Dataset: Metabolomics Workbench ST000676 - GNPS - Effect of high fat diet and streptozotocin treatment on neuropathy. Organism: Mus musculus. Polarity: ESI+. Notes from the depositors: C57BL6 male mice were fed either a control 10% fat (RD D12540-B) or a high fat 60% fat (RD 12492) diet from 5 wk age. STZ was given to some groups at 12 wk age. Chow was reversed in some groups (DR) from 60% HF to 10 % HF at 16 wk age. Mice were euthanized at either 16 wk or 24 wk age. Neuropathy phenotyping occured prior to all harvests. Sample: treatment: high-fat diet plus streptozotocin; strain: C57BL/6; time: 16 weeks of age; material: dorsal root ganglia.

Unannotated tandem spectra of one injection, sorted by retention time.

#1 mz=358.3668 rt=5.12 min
(340.3828 | 100) / (340.3588 | 43) / (272.2960 | 30) / (341.0919 | 27) / (256.2982 | 27) / (254.2861 | 14) / (341.3617 | 13) / (338.3731 | 9) / (256.9598 | 5)

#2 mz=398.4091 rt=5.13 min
(398.4124 | 100) / (380.4180 | 35) / (381.3715 | 27) / (59.0627 | 20) / (366.3723 | 11) / (380.3862 | 11) / (310.3120 | 5) / (340.3532 | 4) / (342.3199 | 3) / (356.3445 | 2) / (342.3395 | 2)

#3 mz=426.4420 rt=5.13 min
(408.3831 | 100) / (282.3157 | 58) / (338.3439 | 45) / (368.3931 | 36) / (409.3929 | 24) / (59.0622 | 22) / (280.2982 | 17) / (408.4640 | 13) / (348.3584 | 12) / (366.3768 | 12) / (184.1373 | 10) / (296.3287 | 8) / (298.3179 | 8) / (408.4393 | 7)

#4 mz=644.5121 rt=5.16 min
(644.5064 | 100) / (609.4712 | 56) / (483.3647 | 54) / (439.3723 | 24) / (371.2423 | 17) / (227.1264 | 17) / (357.0649 | 6) / (459.2781 | 5) / (356.0695 | 3) / (355.0714 | 3) / (627.4888 | 3) / (481.4159 | 3) / (627.4545 | 3) / (366.4038 | 3)

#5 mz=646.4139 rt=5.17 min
(646.4195 | 100) / (368.3899 | 32) / (587.3460 | 13) / (485.3738 | 5) / (611.4766 | 4) / (484.3781 | 2) / (629.4944 | 2) / (611.5040 | 2) / (279.1557 | 2) / (644.4059 | 2) / (372.2443 | 2) / (104.1055 | 2) / (439.3846 | 2) / (373.2485 | 1)

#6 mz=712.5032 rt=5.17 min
(523.4689 | 100) / (712.5112 | 33) / (695.4720 | 14) / (630.4542 | 11) / (630.4297 | 7) / (597.4869 | 6) / (549.3298 | 5)

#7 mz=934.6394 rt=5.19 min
(934.6381 | 100) / (749.4196 | 14) / (693.3627 | 10) / (805.4881 | 8) / (527.2967 | 7) / (637.2961 | 6) / (731.4215 | 6) / (675.3517 | 5) / (415.1752 | 4) / (581.2358 | 4) / (471.2406 | 4) / (619.2964 | 2) / (563.2300 | 2) / (787.4796 | 1)

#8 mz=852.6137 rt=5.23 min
(575.5024 | 100) / (835.5312 | 16) / (184.0730 | 12) / (678.5056 | 11)

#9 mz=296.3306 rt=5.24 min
(149.0233 | 100) / (296.3291 | 26) / (279.1589 | 22) / (205.0853 | 19)

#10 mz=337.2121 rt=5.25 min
(59.0632 | 100) / (337.2165 | 84) / (95.0906 | 4)

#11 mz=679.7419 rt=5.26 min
(312.3627 | 100) / (368.3890 | 96) / (184.0735 | 83) / (679.7455 | 35) / (185.0763 | 14)

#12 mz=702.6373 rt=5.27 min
(184.0731 | 100) / (312.3620 | 93) / (185.0758 | 19) / (684.5541 | 5)

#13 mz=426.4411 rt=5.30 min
(426.4388 | 100) / (368.3887 | 69) / (59.0643 | 15) / (409.4017 | 14) / (370.3629 | 11) / (282.3150 | 10) / (296.3283 | 9) / (300.3222 | 8) / (408.3851 | 7) / (340.3590 | 4) / (352.3499 | 4) / (284.2983 | 4) / (312.3663 | 4) / (391.3925 | 3)

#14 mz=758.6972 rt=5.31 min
(758.6960 | 100) / (312.3618 | 95) / (368.3900 | 7) / (573.4827 | 4)

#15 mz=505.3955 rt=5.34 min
(505.4005 | 100) / (59.0625 | 11) / (312.3665 | 4) / (488.3408 | 3) / (487.4679 | 3) / (116.0562 | 2) / (313.3547 | 2) / (164.0253 | 1)

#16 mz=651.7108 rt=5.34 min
(312.3621 | 100) / (651.7140 | 10)

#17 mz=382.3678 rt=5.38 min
(382.3692 | 100) / (341.3589 | 36) / (340.3522 | 10) / (256.2625 | 10) / (338.3394 | 7) / (102.1283 | 6) / (298.3146 | 5) / (282.3179 | 5) / (268.2863 | 4) / (296.3431 | 3) / (365.3524 | 3) / (324.3612 | 3) / (214.2130 | 2) / (338.3506 | 2)

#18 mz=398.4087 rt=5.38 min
(356.3517 | 100) / (282.3146 | 85) / (380.3507 | 67) / (398.4052 | 62) / (340.3558 | 46) / (380.4228 | 24) / (59.0619 | 18) / (381.3814 | 17) / (380.3819 | 13) / (338.3432 | 10) / (254.2903 | 8) / (109.0991 | 7) / (156.1025 | 7) / (366.3723 | 7)

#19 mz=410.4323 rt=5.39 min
(392.4258 | 100) / (322.3116 | 56) / (393.3879 | 19) / (340.3535 | 15) / (339.3383 | 13) / (393.2849 | 11) / (336.3251 | 8) / (150.0260 | 8) / (300.3359 | 7) / (352.3596 | 5) / (393.3683 | 5) / (59.0641 | 5) / (151.0284 | 5) / (132.1369 | 4)

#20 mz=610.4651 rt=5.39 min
(593.4396 | 100) / (610.4689 | 74) / (337.2006 | 19) / (263.1718 | 6) / (312.3677 | 4)

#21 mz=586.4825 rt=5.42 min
(586.4821 | 100) / (202.1425 | 17) / (184.1319 | 13) / (367.3355 | 10) / (568.4594 | 2) / (313.2005 | 1) / (551.4587 | 1) / (551.4927 | 1) / (385.3409 | 1) / (215.1731 | 1) / (105.0714 | 1) / (346.2533 | 1) / (147.1210 | 1) / (584.6361 | 1)

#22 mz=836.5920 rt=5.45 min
(778.5346 | 100) / (651.5275 | 25) / (184.0722 | 10)

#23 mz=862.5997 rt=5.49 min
(804.5508 | 100) / (677.5415 | 30) / (184.0736 | 10) / (602.5259 | 9) / (676.5436 | 8) / (675.5369 | 5)

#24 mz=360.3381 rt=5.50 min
(360.3409 | 100) / (284.3217 | 79) / (283.3181 | 16) / (282.3169 | 15) / (163.0767 | 9) / (58.0676 | 7) / (301.1372 | 4) / (59.0721 | 4)

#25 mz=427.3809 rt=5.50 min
(326.3767 | 100) / (354.3723 | 86) / (185.1168 | 82) / (369.3909 | 46) / (74.0980 | 45) / (410.4014 | 45) / (59.0608 | 28) / (409.4340 | 21) / (203.1285 | 20) / (139.1119 | 19) / (315.2582 | 17) / (382.4140 | 13) / (368.3584 | 13) / (121.1037 | 12)

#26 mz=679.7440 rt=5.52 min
(354.3718 | 100) / (679.7399 | 31) / (326.3770 | 29) / (312.3630 | 5)

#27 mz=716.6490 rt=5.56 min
(326.3777 | 100) / (716.6541 | 53) / (573.4840 | 8) / (184.0718 | 7) / (391.2882 | 5)

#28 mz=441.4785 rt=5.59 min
(88.1136 | 100) / (441.4740 | 93) / (354.3749 | 27) / (383.4048 | 5) / (382.4058 | 5)

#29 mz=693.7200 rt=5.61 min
(354.3728 | 100) / (184.0731 | 40) / (693.7249 | 23) / (185.0759 | 8)

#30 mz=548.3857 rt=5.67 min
(475.2946 | 100) / (363.1715 | 32) / (419.2332 | 30) / (307.1092 | 11) / (548.3862 | 8) / (472.4115 | 5) / (251.0437 | 4)

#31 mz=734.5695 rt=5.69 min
(734.5634 | 100) / (572.5239 | 26) / (554.5140 | 11) / (184.0728 | 10) / (593.5108 | 4) / (536.5068 | 3) / (282.2810 | 2) / (555.5277 | 2) / (537.5191 | 1) / (185.0763 | 1) / (186.0759 | 1)

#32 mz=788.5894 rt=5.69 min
(730.5335 | 100) / (603.5266 | 30) / (647.5003 | 22) / (184.0717 | 16) / (602.5133 | 5)

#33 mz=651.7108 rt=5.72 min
(298.3465 | 100) / (651.7130 | 12)

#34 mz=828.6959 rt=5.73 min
(298.3462 | 100) / (769.4807 | 48) / (828.6851 | 45) / (645.4853 | 39) / (184.0737 | 16) / (804.5564 | 7) / (810.6882 | 5)

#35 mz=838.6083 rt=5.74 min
(780.5514 | 100) / (697.5040 | 25) / (838.6045 | 24) / (184.0730 | 11) / (653.5490 | 9)

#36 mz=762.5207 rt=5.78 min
(577.5159 | 100) / (762.5193 | 75) / (621.4849 | 36) / (704.5742 | 5)

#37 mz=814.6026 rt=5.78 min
(756.5504 | 100) / (673.5046 | 21) / (184.0724 | 12) / (629.5397 | 6) / (631.4700 | 4)

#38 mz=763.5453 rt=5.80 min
(578.5215 | 100) / (622.4893 | 29) / (577.5166 | 11) / (705.5831 | 7)

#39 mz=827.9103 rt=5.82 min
(769.5577 | 100) / (184.0736 | 98) / (568.5658 | 67) / (550.5616 | 43) / (809.5847 | 27) / (810.5591 | 22) / (645.4763 | 21) / (809.6759 | 20) / (810.6019 | 20) / (730.6102 | 18) / (740.4622 | 15) / (807.5635 | 13) / (644.4689 | 13) / (768.4516 | 13)

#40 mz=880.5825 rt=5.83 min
(880.5824 | 100) / (603.5322 | 67) / (863.5607 | 10) / (184.0738 | 9)

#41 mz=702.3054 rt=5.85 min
(576.5063 | 100) / (184.0737 | 69) / (280.2664 | 36) / (308.2957 | 36) / (282.2759 | 26) / (685.5253 | 14) / (575.4927 | 9) / (509.3811 | 5) / (685.5548 | 4)

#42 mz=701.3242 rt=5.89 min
(575.4995 | 100) / (184.0755 | 27) / (575.5363 | 14) / (362.2480 | 4)

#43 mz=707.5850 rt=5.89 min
(184.0734 | 100) / (185.0762 | 37) / (705.2812 | 8) / (125.0003 | 6)

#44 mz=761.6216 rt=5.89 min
(703.5718 | 100) / (184.0737 | 56) / (576.5014 | 19) / (620.5395 | 12) / (620.5184 | 11) / (185.0761 | 10) / (604.5338 | 5) / (576.5451 | 5) / (621.4993 | 5) / (620.5603 | 4)

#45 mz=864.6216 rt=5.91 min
(806.5672 | 100) / (679.5593 | 11) / (184.0732 | 9) / (604.5422 | 5)

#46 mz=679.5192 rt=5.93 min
(679.5215 | 100) / (661.4350 | 20) / (298.3484 | 14) / (184.0748 | 10) / (59.0622 | 4) / (644.5012 | 3) / (298.3739 | 2) / (605.3876 | 2) / (564.5013 | 2) / (549.2996 | 2) / (185.0767 | 2) / (549.3162 | 1)

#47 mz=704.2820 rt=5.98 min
(184.0735 | 100) / (185.0763 | 16)

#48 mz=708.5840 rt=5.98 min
(184.0737 | 100) / (185.0767 | 44) / (186.0781 | 21) / (706.2796 | 6)

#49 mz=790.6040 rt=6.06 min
(732.5524 | 100) / (649.5151 | 90) / (605.5406 | 48) / (184.0739 | 13) / (604.5349 | 10) / (603.5386 | 6) / (369.3492 | 5)

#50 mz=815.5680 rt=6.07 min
(806.5667 | 100) / (674.5216 | 100) / (807.5696 | 90) / (630.5508 | 32) / (184.0734 | 17) / (629.5457 | 5) / (732.5505 | 4) / (673.5156 | 4)

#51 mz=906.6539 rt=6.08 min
(629.5482 | 100) / (889.5778 | 13) / (806.5642 | 8)

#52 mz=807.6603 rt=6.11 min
(184.0726 | 100) / (185.0751 | 38) / (804.9938 | 26) / (125.0002 | 10) / (184.9612 | 6) / (86.0980 | 5) / (184.8564 | 5)

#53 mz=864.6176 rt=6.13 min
(806.5680 | 100) / (864.6128 | 21) / (184.0733 | 10) / (723.5320 | 10)

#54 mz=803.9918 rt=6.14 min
(783.5708 | 100) / (782.5748 | 73) / (184.0729 | 46) / (784.5775 | 31) / (621.4856 | 28) / (745.4745 | 26) / (618.5610 | 21) / (618.5308 | 16) / (604.5457 | 9) / (619.5755 | 8) / (617.5605 | 7) / (599.4991 | 6) / (604.5233 | 5) / (621.5304 | 4)

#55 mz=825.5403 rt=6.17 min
(825.5512 | 100) / (184.0700 | 55) / (652.5416 | 50) / (550.3245 | 31) / (640.5456 | 29) / (645.5921 | 26) / (385.2803 | 23) / (386.2702 | 18) / (808.6162 | 16) / (185.0779 | 13) / (653.5530 | 13) / (767.6179 | 11) / (478.3305 | 11) / (783.5826 | 10)

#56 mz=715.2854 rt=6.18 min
(574.4742 | 100) / (574.5023 | 26) / (184.0746 | 6)

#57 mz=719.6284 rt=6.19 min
(184.0734 | 100) / (185.0763 | 33) / (186.0769 | 14) / (701.5803 | 4)

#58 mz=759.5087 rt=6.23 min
(184.0734 | 100) / (185.0760 | 42) / (757.1491 | 13) / (125.0006 | 8)

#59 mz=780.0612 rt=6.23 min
(759.5684 | 100) / (760.5682 | 91) / (184.0703 | 61) / (758.5591 | 57) / (758.5901 | 26) / (721.4779 | 26) / (721.4543 | 21) / (597.4691 | 18) / (759.5997 | 15) / (597.5020 | 11) / (185.0755 | 10) / (625.5039 | 9) / (624.5256 | 8) / (575.5224 | 6)

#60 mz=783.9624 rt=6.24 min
(184.0731 | 100) / (185.0762 | 24) / (125.0002 | 6) / (781.0687 | 4)
